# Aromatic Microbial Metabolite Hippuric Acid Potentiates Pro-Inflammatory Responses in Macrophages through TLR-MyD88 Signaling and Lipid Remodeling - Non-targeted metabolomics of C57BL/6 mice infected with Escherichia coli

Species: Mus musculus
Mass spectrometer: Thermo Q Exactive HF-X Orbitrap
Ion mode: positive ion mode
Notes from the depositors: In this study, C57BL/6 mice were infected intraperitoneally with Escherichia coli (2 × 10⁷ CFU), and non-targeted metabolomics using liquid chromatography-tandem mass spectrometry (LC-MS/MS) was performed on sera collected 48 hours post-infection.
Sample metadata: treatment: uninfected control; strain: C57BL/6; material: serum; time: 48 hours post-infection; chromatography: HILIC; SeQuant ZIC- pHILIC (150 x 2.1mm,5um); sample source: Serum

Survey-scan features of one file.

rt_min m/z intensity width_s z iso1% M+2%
16.22 454.8338 4.5e5 6 - - -
16.23 128.9662 1.4e6 11 - - -
16.23 640.8356 4.2e5 7 - - -
16.23 401.8517 4.0e5 6 - - -
16.23 432.8518 3.7e5 6 - - -
16.23 598.8437 3.6e5 4 - - -
16.23 682.8268 3.6e5 7 - - -
16.25 356.8565 5.2e6 10 1 6 9
16.25 396.8492 3.6e6 10 - - -
16.25 146.9259 3.3e6 6 - - -
16.25 462.8211 2.3e6 10 - - -
16.25 502.8136 1.3e6 9 - - -
16.25 292.8829 6.6e5 10 - - -
16.25 418.8570 6.3e5 8 - - -
16.25 84.9115 5.2e5 17 - - -
16.25 608.7780 4.9e5 8 - - -
16.25 564.8400 4.5e5 8 - - -
16.25 524.8216 4.0e5 8 - - -
16.25 648.8221 3.2e5 11 - - -
16.27 440.8390 4.5e5 11 - - -
16.27 480.8575 4.5e5 10 - - -
16.27 144.0659 4.0e5 308 - - -
16.27 546.8036 3.5e5 9 - - -
16.29 334.8745 2.0e6 9 - - -
16.29 228.9103 1.2e6 10 - - -
16.29 374.8931 1.0e6 10 - - -
16.29 396.8750 9.1e5 11 - - -
16.29 542.8582 8.0e5 10 - - -
16.29 458.8756 5.9e5 6 - - -
16.29 268.9028 5.6e5 12 - - -
16.29 502.8396 3.8e5 11 - - -
16.31 312.8926 2.0e6 9 - - -
16.31 224.9129 9.3e5 9 - - -
16.31 302.8553 6.2e5 9 - - -
16.31 350.8485 4.4e5 8 - - -
16.31 235.0809 3.7e5 40 - - -
16.31 584.7596 3.3e5 7 - - -
16.33 372.8305 1.3e6 8 - - -
16.33 290.9106 1.3e6 10 - - -
16.33 412.8231 8.4e5 8 - - -
